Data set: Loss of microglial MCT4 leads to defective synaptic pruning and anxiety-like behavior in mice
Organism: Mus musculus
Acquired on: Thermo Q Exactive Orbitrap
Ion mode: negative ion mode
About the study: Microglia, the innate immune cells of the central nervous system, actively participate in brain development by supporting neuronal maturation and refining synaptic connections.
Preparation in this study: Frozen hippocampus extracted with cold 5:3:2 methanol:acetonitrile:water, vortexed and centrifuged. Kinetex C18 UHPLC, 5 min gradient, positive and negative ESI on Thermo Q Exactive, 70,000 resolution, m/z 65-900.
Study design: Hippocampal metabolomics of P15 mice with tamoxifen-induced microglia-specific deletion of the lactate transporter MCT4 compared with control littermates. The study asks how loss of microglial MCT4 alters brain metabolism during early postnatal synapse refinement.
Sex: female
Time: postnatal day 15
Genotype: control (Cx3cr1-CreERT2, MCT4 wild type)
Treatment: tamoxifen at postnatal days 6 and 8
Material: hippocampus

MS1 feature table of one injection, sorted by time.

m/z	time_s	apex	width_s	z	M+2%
121.941	99	2.2e4	21	-	-
108.922	99	2.1e4	13	-	-
228.964	99	1.7e4	48	-	-
355.909	99	1.7e4	10	-	-
165.931	99	1.5e4	17	-	-
258.922	99	1.4e4	19	-	-
198.900	99	1.3e4	18	-	-
214.948	99	1.2e4	13	-	-
148.938	99	9.7e3	11	-	-
374.992	99	8.4e3	12	-	-
247.934	99	7.7e3	15	-	-
329.873	99	7.5e3	7	-	-
91.002	99	7.5e3	34	-	-
246.936	99	7.3e3	8	-	-
306.946	99	7.0e3	25	-	-
261.950	99	6.9e3	21	-	-
76.002	99	6.8e3	25	-	-
275.881	99	6.1e3	17	-	-
350.954	99	5.8e3	9	-	-
324.915	99	4.9e3	5	-	-
194.960	99	2.0e4	23	-	-
152.915	99	1.9e4	16	-	-
342.891	99	1.6e4	10	-	-
134.938	99	1.6e4	23	-	-
337.936	99	1.3e4	20	-	-
120.922	99	1.3e4	12	-	-
328.875	99	1.2e4	10	-	-
336.938	99	1.2e4	11	-	-
392.965	99	1.1e4	11	-	-
276.918	99	8.7e3	8	-	-
244.907	99	8.7e3	17	-	-
136.931	99	7.6e3	29	-	-
299.883	99	7.1e3	11	-	-
368.927	99	7.1e3	6	-	-
380.944	99	7.0e3	7	-	-
260.952	99	6.9e3	10	-	-
254.997	99	6.9e3	10	-	-
154.910	99	6.6e3	23	-	-
274.883	99	6.6e3	17	-	-
136.954	99	6.4e3	12	-	-
292.930	99	5.7e3	10	-	-
191.946	99	4.9e3	6	-	-
151.050	99	4.4e3	8	-	-
90.922	100	1.7e4	20	-	-
309.905	100	1.2e4	12	-	-
208.949	100	1.2e4	18	-	-
217.013	100	8.8e3	35	-	-
393.962	100	8.5e3	14	-	-
357.904	100	6.0e3	11	-	-
83.026	100	4.0e3	6	-	-
135.030	100	3.0e4	4	-	-
256.959	100	2.5e4	12	-	-
100.963	100	1.3e4	5	-	-
308.907	100	1.2e4	10	-	-
340.896	100	1.2e4	8	-	-
369.925	100	1.0e4	12	-	-
295.889	100	8.6e3	9	-	-
366.928	100	8.0e3	5	-	-
202.996	100	7.5e3	8	-	-
320.961	100	6.2e3	21	-	-
164.933	100	5.6e3	6	-	-
192.957	100	5.6e3	16	-	-
218.958	100	4.9e3	14	-	-
160.060	100	4.8e3	4	-	-
178.061	100	4.6e3	4	-	-
144.110	100	4.6e3	4	-	-
401.897	100	4.5e3	4	-	-
354.911	101	9.1e3	12	-	-
343.888	101	8.7e3	11	-	-
130.086	101	6.2e3	2	-	-
156.990	102	6.9e4	8	-	-
158.988	102	6.5e3	4	-	-
90.932	102	8.0e4	20	-	-
142.974	102	4.5e4	8	-	-
128.958	102	4.1e4	6	-	-
123.055	102	3.8e4	53	-	-
196.024	102	2.6e4	2	-	-
120.055	102	2.5e4	55	-	-
130.040	102	1.7e4	55	-	-
145.086	102	1.0e4	6	-	-
138.066	102	1.0e4	53	-	-
337.900	102	9.7e3	9	-	-
336.902	102	9.6e3	9	-	-
313.862	102	8.6e3	8	-	-
234.987	102	7.6e3	11	-	-
234.985	102	7.1e3	10	-	-
325.912	102	7.1e3	13	-	-
314.860	102	7.1e3	6	-	-
204.983	102	6.4e3	11	-	-
304.958	102	6.0e3	9	-	-
311.896	102	5.7e3	9	-	-
153.922	102	5.6e3	9	-	-
294.891	102	4.8e3	5	-	-
156.065	102	4.7e3	9	-	-
243.909	103	6.5e4	23	-	-
157.086	103	5.8e4	4	1	-
160.934	103	4.7e4	6	1	-
92.927	103	3.1e4	20	-	-
215.128	103	3.1e4	2	-	-
132.055	103	1.5e4	4	-	-
275.929	103	1.4e4	16	-	-
274.932	103	1.4e4	16	-	-
242.943	103	1.2e4	12	-	-
238.912	103	9.3e3	6	-	-
287.150	103	9.3e3	2	-	-
121.914	103	8.1e3	10	-	-
326.880	103	7.1e3	6	-	-
210.937	103	6.9e3	9	-	-
261.914	103	6.7e3	8	-	-
234.963	103	6.1e3	12	-	-
150.909	103	4.8e3	3	-	-
140.985	103	6.7e4	52	-	-
115.919	103	5.7e4	11	-	-
159.101	103	4.1e4	3	-	-
133.051	103	1.7e4	3	-	-
171.047	103	1.7e4	3	-	-
159.938	103	1.2e4	7	-	-
125.096	103	1.1e4	2	-	-
243.123	103	7.7e3	3	-	-
145.051	103	6.3e3	4	-	-
219.851	103	6.1e3	18	-	-
130.094	103	5.5e3	4	-	-
235.961	103	5.0e3	6	-	-
174.863	103	4.8e3	8	-	-
183.102	104	2.2e4	4	-	-
149.993	104	1.4e4	2	-	-
167.019	104	5.1e4	3	-	-
227.128	104	1.9e4	4	-	-
244.997	104	1.7e4	2	-	-
127.111	104	1.7e4	2	-	-
99.044	104	1.1e4	67	-	-
225.113	104	9.6e3	4	-	-
199.097	104	9.4e3	6	-	-
234.064	105	6.1e4	2	-	-
236.096	105	5.5e4	1	-	-
100.990	105	8.0e3	3	-	-
155.107	105	8.0e3	6	-	-
211.097	105	5.2e3	3	-	-
227.041	105	8.3e4	4	-	-
241.573	105	5.4e4	2	-	-
173.117	105	4.4e4	4	-	-
247.072	105	2.8e4	2	-	-
185.117	106	7.8e4	2	-	-
213.025	106	4.0e4	4	-	-
229.144	106	3.8e4	2	-	-
235.100	106	2.2e4	4	-	-
159.083	106	2.0e4	3	-	-
237.116	106	1.4e4	5	-	-
261.059	106	1.4e4	2	-	-
305.032	106	1.2e4	3	-	-
227.122	106	1.2e4	3	-	-
253.111	106	1.1e4	2	-	-
120.019	106	1.1e4	2	-	-
167.070	106	8.4e3	4	-	-
184.097	106	8.1e3	3	-	-
228.040	106	6.6e3	2	-	-
157.068	106	7.6e4	3	-	-
241.144	106	7.3e4	2	-	-
129.054	106	6.3e4	34	-	-
82.039	106	6.3e4	17	-	-
158.911	106	6.1e4	4	-	-
160.910	106	5.6e4	4	-	-
187.133	106	4.8e4	3	-	-
307.065	106	4.6e4	2	-	-
118.925	106	4.5e4	4	-	-
175.079	106	4.1e4	4	-	-
143.070	106	3.7e4	20	-	-
134.893	106	2.9e4	4	-	-
93.000	106	2.7e4	3	-	-
163.078	106	2.7e4	3	-	-
162.099	106	2.2e4	3	-	-
144.922	106	2.2e4	7	-	-
185.081	106	2.0e4	2	-	-
177.094	106	1.8e4	3	-	-
339.002	106	1.6e4	3	-	-
185.154	106	1.5e4	22	-	-
209.085	106	1.4e4	5	-	-
209.110	106	1.3e4	12	-	-
164.926	106	1.2e4	12	-	-
288.083	106	1.2e4	6	-	-
353.031	106	1.2e4	3	-	-
137.023	106	1.2e4	5	-	-
159.047	106	1.1e4	3	-	-
102.955	106	1.0e4	5	-	-
215.092	106	9.7e3	20	-	-
131.070	106	9.1e3	36	-	-
221.085	106	8.7e3	2	-	-
273.134	106	7.8e3	5	-	-
253.144	106	7.7e3	3	-	-
281.033	106	7.5e3	2	-	-
257.102	106	6.4e3	5	-	-
169.122	106	5.7e3	5	-	-
302.073	106	8.9e4	4	1	-
363.060	106	4.6e4	5	-	-
241.057	106	4.3e4	3	-	-
199.133	106	3.8e4	3	-	-
239.093	106	3.3e4	7	-	-
276.053	106	2.0e4	6	-	-
321.080	106	2.0e4	6	-	-
367.031	106	1.9e4	3	-	-
223.045	106	1.9e4	6	-	-
285.070	106	1.6e4	6	-	-
242.985	106	1.6e4	17	-	-
243.071	106	1.3e4	6	-	-
199.169	106	1.2e4	14	-	-
128.052	106	8.9e3	18	-	-
158.126	106	8.8e3	16	-	-
142.050	106	7.5e3	55	-	-
139.039	106	6.5e3	6	-	-
269.139	107	6.1e4	2	-	-
315.181	107	4.4e4	2	-	-
362.970	107	2.8e4	2	-	-
223.100	107	4.5e4	5	-	-
239.087	107	3.6e4	5	-	-
307.052	107	3.2e4	4	-	-
369.035	107	3.0e4	6	-	-
270.975	107	2.9e4	19	-	-
303.961	107	2.8e4	7	-	-
288.947	107	2.7e4	16	-	-
321.068	107	2.5e4	5	-	-
423.006	107	1.3e4	6	-	-
400.969	107	1.2e4	3	-	-
148.938	107	1.2e4	6	-	-
304.958	107	1.1e4	7	-	-
162.933	108	9.2e4	4	-	-
193.926	108	8.2e4	4	-	-
149.936	108	7.9e4	7	-	-
365.931	108	7.9e4	3	-	-
130.963	108	7.7e4	4	-	-
301.041	108	7.5e4	5	-	-
378.949	108	7.3e4	2	-	-
208.939	108	6.8e4	8	-	-
178.965	108	6.4e4	4	-	-
364.933	108	6.4e4	3	-	-
240.160	108	5.9e4	3	1	-
341.893	108	5.9e4	3	-	-
350.918	108	5.8e4	3	-	-
397.066	108	5.6e4	4	1	-
76.968	108	5.6e4	7	-	-
146.922	108	5.5e4	5	-	-
383.051	108	5.2e4	4	-	-
192.928	108	5.2e4	7	-	-
346.960	108	4.7e4	3	-	-
351.915	108	4.3e4	4	-	-
327.878	108	4.2e4	4	-	-
206.979	108	4.1e4	5	-	-
224.953	108	3.9e4	4	-	-
337.046	108	3.8e4	4	-	-
119.961	108	3.7e4	4	-	-
340.896	108	3.6e4	2	-	-
377.076	108	3.6e4	5	-	-
332.945	108	3.4e4	5	-	-
336.902	108	3.3e4	3	-	-
337.900	108	3.3e4	4	-	-
374.992	108	3.2e4	3	-	-
328.876	108	3.1e4	3	-	-
357.155	108	3.1e4	2	-	-
284.990	108	3.1e4	15	-	-
162.953	108	3.0e4	5	-	-
343.997	108	3.0e4	5	-	-
318.929	108	3.0e4	3	-	-
102.932	108	3.0e4	7	-	-
178.947	108	2.8e4	5	-	-
132.959	108	2.7e4	4	-	-
485.974	108	2.7e4	4	-	-
91.920	108	2.6e4	4	-	-
289.945	108	2.6e4	4	-	-
344.995	108	2.4e4	4	-	-
302.963	108	2.4e4	6	-	-
316.978	108	2.4e4	4	-	-
499.990	108	2.1e4	3	-	-
147.920	108	2.0e4	2	-	-
161.936	108	2.0e4	4	-	-
352.913	108	2.0e4	4	-	-
343.889	108	1.9e4	2	-	-
100.932	108	1.9e4	6	-	-
313.862	108	1.9e4	4	-	-
490.929	108	1.9e4	4	-	-
471.958	108	1.8e4	4	-	-
329.873	108	1.7e4	2	-	-
178.942	108	1.7e4	7	-	-
117.945	108	1.6e4	2	-	-
148.918	108	1.6e4	14	-	-
116.948	108	1.6e4	5	-	-
371.919	108	1.5e4	2	-	-
175.961	108	1.5e4	2	-	-
153.923	108	1.5e4	6	-	-
408.990	108	1.5e4	6	-	-
104.927	108	1.4e4	4	-	-
502.949	108	1.4e4	4	-	-
382.906	108	1.4e4	3	-	-
419.871	108	1.4e4	4	-	-
164.949	108	1.4e4	5	-	-
383.904	108	1.4e4	2	-	-
210.937	108	1.3e4	4	-	-
419.978	108	1.3e4	4	-	-
133.941	108	1.3e4	5	-	-
337.062	108	1.2e4	5	-	-
125.899	108	1.2e4	5	-	-
233.867	108	1.2e4	4	-	-
231.978	108	1.2e4	5	-	-
338.897	108	1.2e4	4	-	-
433.993	108	1.2e4	3	-	-
364.061	108	1.2e4	2	-	-
415.914	108	1.1e4	2	-	-
322.923	108	1.0e4	2	-	-
74.937	108	8.9e3	4	-	-
150.909	108	8.9e3	8	-	-
290.943	108	8.4e3	16	-	-
213.934	108	8.3e3	2	-	-
211.133	108	8.2e3	6	-	-
443.017	108	7.0e3	2	-	-
271.940	108	7.7e4	5	-	-
379.947	108	6.8e4	4	-	-
355.909	108	5.4e4	3	-	-
297.134	108	5.4e4	2	-	-
393.962	108	5.2e4	2	-	-
360.976	108	5.1e4	2	-	-
392.965	108	5.0e4	3	-	-
342.891	108	5.0e4	3	-	-
369.924	108	4.8e4	2	-	-
356.907	108	4.4e4	3	-	-
191.983	108	3.9e4	4	-	-
370.922	108	3.7e4	3	-	-
323.030	108	2.9e4	6	-	-
503.946	108	2.9e4	4	-	-
158.938	108	2.5e4	4	-	-
485.990	108	2.5e4	4	-	-
317.976	108	2.5e4	3	-	-
368.926	108	2.5e4	3	-	-
500.006	108	2.4e4	4	-	-
518.960	108	2.4e4	3	1	-
380.944	108	2.3e4	4	-	-
394.959	108	2.3e4	2	-	-
357.904	108	2.3e4	4	-	-
486.989	108	2.0e4	4	-	-
515.020	108	1.9e4	2	-	-
326.880	108	1.8e4	4	-	-
471.975	108	1.8e4	3	-	-
484.976	108	1.8e4	3	-	-
314.860	108	1.7e4	4	-	-
489.931	108	1.6e4	4	-	-
531.978	108	1.6e4	2	-	-
498.992	108	1.5e4	4	-	-
532.976	108	1.5e4	2	-	-
298.010	108	1.4e4	4	-	-
502.003	108	1.4e4	4	-	-
396.921	108	1.3e4	2	-	-
397.919	108	1.3e4	2	-	-
414.984	108	1.3e4	3	-	-
232.869	108	1.2e4	7	-	-
272.938	108	1.2e4	3	-	-
243.078	108	1.1e4	6	-	-
482.034	108	1.1e4	2	-	-
323.921	108	1.0e4	2	-	-
433.886	108	1.0e4	2	-	-
243.160	108	5.1e4	2	-	-
194.923	108	2.3e4	16	-	-
517.962	108	2.2e4	4	-	-
514.022	108	1.9e4	4	-	-
501.004	108	1.9e4	3	-	-
504.945	108	1.8e4	4	-	-
514.005	108	1.4e4	3	-	-
190.985	108	1.3e4	7	-	-
487.987	108	1.3e4	4	-	-
192.958	108	1.2e4	4	-	-
370.886	108	1.1e4	3	-	-
458.957	108	9.4e3	3	-	-
325.047	108	9.2e3	5	-	-
175.952	109	2.0e4	4	-	-
211.929	109	1.3e4	9	-	-
89.924	109	5.8e4	5	-	-
146.023	109	4.4e4	5	-	-
518.069	109	2.7e4	4	1	-
227.164	109	1.6e4	5	-	-
201.149	109	1.5e4	4	-	-
134.956	109	1.1e4	6	-	-
491.927	109	9.2e3	2	-	-
253.093	110	5.0e4	11	-	-
152.967	110	4.5e4	6	-	-
267.072	110	4.3e4	6	-	-
310.028	110	3.8e4	7	-	-
222.065	110	3.8e4	6	-	-
281.088	110	2.9e4	6	-	-
295.137	110	2.8e4	2	-	-
135.044	110	2.1e4	4	-	-
302.099	110	2.0e4	6	-	-
135.970	110	2.0e4	18	-	-
503.108	110	1.8e4	5	-	-
297.013	110	1.8e4	5	-	-
517.071	110	1.8e4	4	-	-
409.987	110	1.6e4	6	-	-
505.943	110	1.5e4	4	-	-
602.346	110	1.4e4	2	-	-
238.097	110	1.4e4	8	-	-
331.972	110	1.3e4	5	-	-
424.003	110	1.2e4	6	-	-
180.033	110	1.1e4	17	-	-
552.330	110	1.1e4	4	-	-
425.129	110	9.8e3	5	-	-
